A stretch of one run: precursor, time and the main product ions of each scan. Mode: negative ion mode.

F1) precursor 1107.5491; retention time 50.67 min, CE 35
431.319 25
432.370 7
546.407 11
547.299 4
790.454 14
791.421 10
803.516 15
804.515 13
988.531 7
989.625 9
1032.458 5
1033.539 14
1045.566 3
1046.622 3
1063.939 8
1085.861 12
1086.530 7
1089.531 51
1090.526 100

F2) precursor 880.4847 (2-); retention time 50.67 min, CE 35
858.516 100

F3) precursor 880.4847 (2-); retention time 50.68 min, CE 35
393.502 5
469.374 5
549.498 12
595.491 6
753.468 33
858.624 100
859.254 7
1708.851 7

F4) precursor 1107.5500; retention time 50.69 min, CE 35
431.337 26
546.463 9
675.407 4
772.474 6
785.287 3
790.453 17
803.500 21
988.681 13
1032.520 15
1045.653 4
1089.574 100

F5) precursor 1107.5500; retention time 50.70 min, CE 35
431.277 28
432.257 8
528.330 3
546.421 6
547.468 4
675.412 3
677.673 6
774.463 4
790.524 20
791.515 13
803.446 18
804.506 14
862.668 3
988.619 10
989.715 9
1032.530 15
1033.525 10
1045.685 5
1046.667 5
1089.504 69
1090.537 100

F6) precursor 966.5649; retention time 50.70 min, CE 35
773.528 13
791.568 12
922.581 100

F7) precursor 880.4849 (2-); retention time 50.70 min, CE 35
858.509 100

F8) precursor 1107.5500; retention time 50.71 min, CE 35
431.307 17
432.261 13
482.435 40
546.409 7
547.285 7
754.466 20
790.535 7
791.441 20
792.328 8
803.456 6
804.508 18
805.565 6
833.419 11
934.530 20
978.486 8
989.687 12
1033.531 16
1034.570 9
1064.661 5
1086.586 10
1090.536 100
1091.499 78

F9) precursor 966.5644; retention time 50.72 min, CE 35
773.532 13
791.527 14
922.577 100

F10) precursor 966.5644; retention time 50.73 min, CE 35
773.561 15
774.592 7
791.497 18
792.548 8
922.607 100
923.615 55

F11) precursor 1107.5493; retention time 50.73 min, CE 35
431.312 30
432.265 16
482.289 43
546.349 7
547.480 7
754.434 24
776.557 6
790.450 9
791.483 20
792.418 5
804.502 20
805.516 8
833.585 5
865.548 6
934.592 27
978.580 8
989.492 11
1033.443 14
1034.526 8
1046.594 7
1090.513 100
1091.650 69

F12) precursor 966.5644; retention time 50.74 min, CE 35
774.530 13
775.588 4
791.521 4
792.475 15
793.502 5
922.907 10
923.612 100
924.623 44

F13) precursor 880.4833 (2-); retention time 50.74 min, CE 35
858.778 100

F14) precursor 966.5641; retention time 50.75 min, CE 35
773.552 15
791.486 15
922.551 100

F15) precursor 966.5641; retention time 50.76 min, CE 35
773.553 13
774.555 6
791.556 16
792.627 7
922.618 100
923.677 49

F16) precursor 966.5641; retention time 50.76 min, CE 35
773.682 3
774.538 14
775.620 5
792.532 16
793.545 5
923.004 14
923.634 100
924.572 46

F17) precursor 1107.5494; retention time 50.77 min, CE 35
349.196 6
431.270 15
432.335 11
482.362 37
546.371 5
547.293 6
754.416 11
773.363 5
790.646 6
791.466 17
803.555 8
804.525 23
805.574 7
833.368 6
934.565 22
978.528 10
989.530 20
1033.515 17
1034.462 11
1046.547 8
1090.508 100
1091.584 82

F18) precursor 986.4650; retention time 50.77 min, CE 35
854.704 4
901.982 5
906.457 58
924.296 4
968.422 100

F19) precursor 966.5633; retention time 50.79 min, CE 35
773.551 14
774.558 7
791.564 18
792.596 7
922.602 100
923.582 53
948.577 3

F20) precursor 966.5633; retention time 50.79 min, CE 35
774.564 13
775.558 3
791.662 4
792.563 13
793.565 3
923.576 100
924.565 29
945.823 3

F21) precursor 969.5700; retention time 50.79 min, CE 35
774.523 4
775.535 11
776.555 3
792.501 4
793.518 13
794.569 4
924.548 100
925.598 37

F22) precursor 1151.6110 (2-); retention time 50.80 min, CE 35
470.516 7
487.227 4
709.872 10
773.382 7
808.624 5
826.738 5
875.566 7
883.808 7
893.239 4
954.608 3
1044.802 5
1127.272 43
1131.875 14
1133.344 17
1136.161 14
1136.833 12
1208.955 3
1209.575 5
1879.041 3
1946.423 100
1989.895 4

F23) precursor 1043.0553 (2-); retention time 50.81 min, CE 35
534.279 4
810.785 7
853.070 5
868.003 20
868.777 6
876.945 5
926.271 5
927.281 4
990.081 4
997.056 11
1006.179 4
1012.078 65
1012.751 22
1019.267 32
1021.219 100
1025.224 12
1026.302 5
1028.175 33
1034.372 11
1539.957 4
1777.631 4
1962.391 88

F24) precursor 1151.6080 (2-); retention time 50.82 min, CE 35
354.121 15
436.283 14
609.504 16
652.109 12
791.735 15
796.646 11
798.513 25
808.413 66
810.668 27
874.404 36
958.601 13
1075.695 16
1108.507 19
1122.138 13
1129.899 25
1133.701 100
1134.477 18
1136.231 15
1899.646 12
1906.664 18
1949.647 15
1953.010 16

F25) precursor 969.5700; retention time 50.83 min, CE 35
774.724 4
775.621 9
792.694 5
793.553 10
924.549 100
925.567 19

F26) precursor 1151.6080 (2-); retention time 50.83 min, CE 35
1128.203 3
1136.300 3
1969.491 100
1970.576 30

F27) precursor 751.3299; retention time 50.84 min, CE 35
438.238 3
509.336 30
622.530 3
689.478 5
733.373 100

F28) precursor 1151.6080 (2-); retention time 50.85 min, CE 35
412.233 22
540.513 22
567.182 46
681.269 71
741.419 32
773.397 31
790.665 18
791.842 22
808.592 48
812.348 21
900.904 18
1093.832 23
1108.549 38
1128.564 57
1135.472 69
1137.478 83
1218.135 50
1677.908 32
1697.693 59
1893.180 35
1936.327 100
1956.216 82

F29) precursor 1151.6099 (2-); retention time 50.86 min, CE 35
698.511 10
712.502 13
796.107 22
824.686 24
953.839 16
958.575 28
993.887 8
1003.645 12
1023.858 19
1045.065 41
1077.872 28
1090.441 13
1091.055 14
1105.664 67
1129.857 43
1133.765 100
1134.577 19
1136.072 34
1307.688 19
1918.722 16
1987.540 16
1995.922 13

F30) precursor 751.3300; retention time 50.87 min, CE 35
438.324 3
509.275 31
622.474 3
689.365 6
733.358 100

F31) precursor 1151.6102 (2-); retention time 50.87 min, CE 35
469.087 47
698.480 33
699.729 20
772.382 17
773.039 34
890.697 26
955.146 100
977.732 39
1019.084 23
1043.799 41
1052.305 23
1074.103 17
1094.802 24
1107.513 38
1125.334 15
1127.010 64
1132.116 23
1133.133 49
1136.255 70
1208.681 17
1897.764 85
1903.388 23

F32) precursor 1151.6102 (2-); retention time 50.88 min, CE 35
426.579 22
457.568 25
491.437 20
565.281 20
568.156 83
815.431 22
886.643 43
956.669 34
1021.824 23
1071.173 97
1107.889 29
1108.602 21
1133.714 100
1134.442 32
1208.825 42
1326.080 62
1724.928 59
1750.063 67
1927.560 23
1976.283 37
1997.843 25
1998.923 21

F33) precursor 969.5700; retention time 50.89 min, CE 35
774.576 4
775.554 12
776.608 4
792.569 5
793.499 14
794.618 4
923.910 19
924.626 100
925.586 38
946.887 3

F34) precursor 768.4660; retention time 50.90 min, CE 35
296.034 3
340.317 9
393.435 10
395.350 3
410.409 8
471.447 36
507.380 4
570.409 6
593.496 21
619.459 74
637.405 100

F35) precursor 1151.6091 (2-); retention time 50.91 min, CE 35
954.652 3
1132.779 4
1133.654 4
1957.374 5
1995.406 100

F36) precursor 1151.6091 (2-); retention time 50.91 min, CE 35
662.581 4
663.463 4
795.738 3
808.586 3
874.197 4
1038.184 4
1107.492 6
1130.845 5
1133.907 5
1134.546 17
1882.640 100
1938.832 3
1948.397 7
1976.465 6
1979.434 6
1992.668 3
1994.328 5

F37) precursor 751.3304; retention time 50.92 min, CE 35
438.261 4
509.381 34
622.454 3
689.403 5
733.374 100

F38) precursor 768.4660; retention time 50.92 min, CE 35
340.273 10
341.263 4
393.364 14
394.367 6
410.409 8
411.466 8
471.370 44
472.446 24
507.463 7
570.473 9
571.417 4
593.458 18
594.428 21
619.478 71
620.454 62
637.445 100
638.485 82
724.444 4
725.508 6

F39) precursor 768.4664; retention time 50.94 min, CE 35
277.274 3
340.281 12
342.299 4
374.312 4
393.367 10
410.331 11
471.344 38
507.449 4
570.515 8
593.514 20
619.478 76
637.403 100
724.479 3

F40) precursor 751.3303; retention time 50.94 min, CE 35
438.349 5
509.287 34
510.296 26
622.401 4
623.319 4
689.405 4
690.507 5
733.393 91
734.383 100

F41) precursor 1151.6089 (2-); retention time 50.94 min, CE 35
539.483 23
681.627 32
805.360 27
808.969 44
835.322 25
883.611 43
890.350 64
928.065 29
938.783 28
956.451 100
1024.421 21
1047.674 61
1077.690 44
1078.408 67
1104.148 26
1134.805 57
1135.938 29
1137.146 58
1138.290 38
1897.173 42
1924.497 23
1927.198 61

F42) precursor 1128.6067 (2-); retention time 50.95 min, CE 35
534.513 4
946.519 3
958.557 10
976.642 10
1043.598 6
1055.650 3
1056.636 5
1073.533 15
1098.720 20
1104.780 37
1105.805 4
1110.695 3
1113.793 100
1153.503 7
1165.762 4
1183.530 20
1184.525 4
1250.570 4
1280.532 21
1281.573 4

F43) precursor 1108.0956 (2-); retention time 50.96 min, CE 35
431.323 17
487.419 5
546.377 13
547.542 9
676.480 5
734.780 6
742.341 9
773.484 8
790.546 6
791.468 21
803.417 14
804.380 9
937.022 8
971.353 6
989.670 8
1033.708 11
1088.382 9
1089.617 40
1090.538 100
1971.796 7
1998.123 93
1999.929 5

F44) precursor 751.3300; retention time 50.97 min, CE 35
438.243 4
509.320 34
510.327 21
511.420 3
622.425 3
690.376 4
733.385 87
734.395 100

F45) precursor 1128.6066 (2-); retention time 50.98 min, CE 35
534.427 6
958.536 11
976.572 12
1026.563 3
1043.437 6
1056.537 4
1062.805 5
1073.580 15
1098.737 29
1104.607 31
1105.217 16
1110.534 4
1113.717 100
1153.602 8
1165.547 6
1183.605 23
1250.528 3
1262.539 3
1280.542 21
1281.594 4

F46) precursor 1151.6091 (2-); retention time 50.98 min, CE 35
363.410 25
431.452 21
569.411 36
656.976 25
721.643 76
865.752 54
926.796 32
956.759 31
959.643 32
995.001 82
1003.479 55
1029.310 22
1047.388 100
1048.261 23
1103.675 41
1134.884 38
1135.753 50
1137.170 100
1138.943 37
1652.797 53
1771.081 25
1882.547 27

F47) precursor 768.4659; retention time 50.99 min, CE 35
296.237 3
340.235 9
342.223 5
374.267 3
393.422 9
410.395 8
411.344 3
471.310 33
507.359 3
570.472 7
593.510 18
619.472 72
637.528 100
669.536 3

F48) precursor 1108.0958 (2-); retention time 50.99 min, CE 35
413.641 27
431.312 20
432.239 26
546.336 20
790.570 25
791.636 20
803.340 22
804.427 52
822.154 17
823.863 28
879.617 24
945.628 28
988.851 26
989.703 18
1033.365 47
1064.327 40
1086.257 80
1087.943 50
1089.941 92
1090.720 100
1778.096 18
1979.683 14

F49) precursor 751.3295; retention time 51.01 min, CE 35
438.293 4
509.322 34
510.315 18
511.329 3
622.387 3
690.369 4
733.418 100
734.390 76

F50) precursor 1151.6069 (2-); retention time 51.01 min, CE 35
327.214 14
364.462 13
581.532 15
611.303 15
628.147 13
760.711 14
795.826 19
808.439 37
872.556 28
1071.530 37
1108.205 18
1116.671 27
1121.619 18
1130.886 83
1134.499 62
1135.811 100
1137.817 81
1154.057 23
1195.937 14
1362.625 17
1982.636 27
1990.682 14

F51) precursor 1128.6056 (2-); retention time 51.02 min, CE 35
534.434 6
958.538 11
976.523 13
1043.425 7
1062.655 5
1073.535 18
1098.653 32
1104.794 49
1110.599 6
1113.630 100
1114.245 8
1153.514 5
1165.689 4
1183.597 18
1262.488 4
1280.551 23

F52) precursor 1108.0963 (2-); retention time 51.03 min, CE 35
431.231 15
546.361 26
547.322 13
558.664 9
584.524 21
742.453 11
766.522 9
791.949 9
803.529 36
957.028 10
988.456 8
1046.471 9
1068.047 22
1089.439 16
1090.600 100
1141.016 8
1436.482 11
1733.533 11
1760.783 9
1777.974 11
1968.078 19
1996.896 13

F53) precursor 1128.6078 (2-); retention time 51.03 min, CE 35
958.526 13
976.630 8
1026.579 4
1043.593 7
1056.636 5
1073.603 14
1089.872 4
1098.694 29
1104.595 41
1105.207 9
1110.307 6
1113.593 100
1153.661 9
1165.671 3
1183.724 16
1280.541 22

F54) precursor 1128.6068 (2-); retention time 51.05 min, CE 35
534.347 7
958.535 15
976.640 11
1026.596 4
1043.677 9
1062.717 5
1069.613 3
1073.645 22
1095.796 3
1098.515 25
1104.677 53
1110.644 5
1113.571 100
1153.659 9
1165.519 11
1183.595 24
1250.560 4
1280.575 38
1975.994 36

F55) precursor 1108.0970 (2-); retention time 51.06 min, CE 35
360.457 6
431.389 16
546.354 8
742.508 5
785.967 5
790.506 5
791.662 11
803.552 22
831.748 8
861.856 9
862.819 5
945.755 5
988.598 11
1032.585 8
1033.868 7
1064.606 5
1089.480 70
1090.548 35
1320.711 5
1947.310 5
1949.879 100
1964.277 11

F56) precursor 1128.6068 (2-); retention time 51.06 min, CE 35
534.380 4
958.566 10
959.608 5
976.627 8
977.721 4
1043.556 4
1056.589 6
1073.623 11
1074.567 7
1098.942 22
1104.671 14
1105.298 28
1113.915 100
1114.757 3
1153.616 4
1165.563 6
1166.616 3
1183.585 13
1184.643 8
1280.531 14
1281.653 9

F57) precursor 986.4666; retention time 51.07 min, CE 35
812.543 7
882.506 13
906.451 51
923.372 4
968.400 100

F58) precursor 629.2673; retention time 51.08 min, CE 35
196.135 5
240.058 5
241.132 24
352.184 12
370.189 22
414.236 7
567.338 10
583.450 10
585.317 100
593.332 18
611.252 43

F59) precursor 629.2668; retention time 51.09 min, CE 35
196.123 6
240.111 7
241.143 19
352.274 9
370.348 19
414.264 6
567.358 10
583.447 11
585.334 100
593.424 16
611.286 51

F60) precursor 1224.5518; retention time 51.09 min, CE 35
918.631 6
998.671 4
1050.544 15
1120.570 4
1144.551 34
1193.537 4
1194.698 4
1206.003 45
1206.616 100

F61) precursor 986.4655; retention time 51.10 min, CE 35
812.525 7
882.516 10
883.620 4
906.479 36
907.537 13
924.484 4
968.430 100
969.417 37

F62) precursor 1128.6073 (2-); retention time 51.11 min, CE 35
534.379 6
958.542 11
976.711 20
1043.529 12
1056.605 3
1073.646 14
1098.669 23
1101.973 3
1104.692 56
1110.672 5
1113.646 100
1153.673 4
1165.740 6
1183.593 21
1187.624 4
1250.378 10
1262.633 3
1280.577 30

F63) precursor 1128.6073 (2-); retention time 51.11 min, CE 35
534.330 6
958.519 8
976.532 9
1043.626 4
1056.575 7
1073.605 13
1074.611 6
1098.919 24
1099.651 3
1104.697 16
1105.329 25
1110.669 4
1113.891 100
1114.683 6
1153.604 5
1154.690 4
1165.576 5
1183.650 19
1184.687 8
1280.521 17
1281.592 8
1998.265 3

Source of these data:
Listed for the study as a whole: food metagenome, blank sample
Instrument: LTQ-FT (Thermo Fisher Scientific)
Sample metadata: organism: food metagenome; food: Cheeses (processed)
Title: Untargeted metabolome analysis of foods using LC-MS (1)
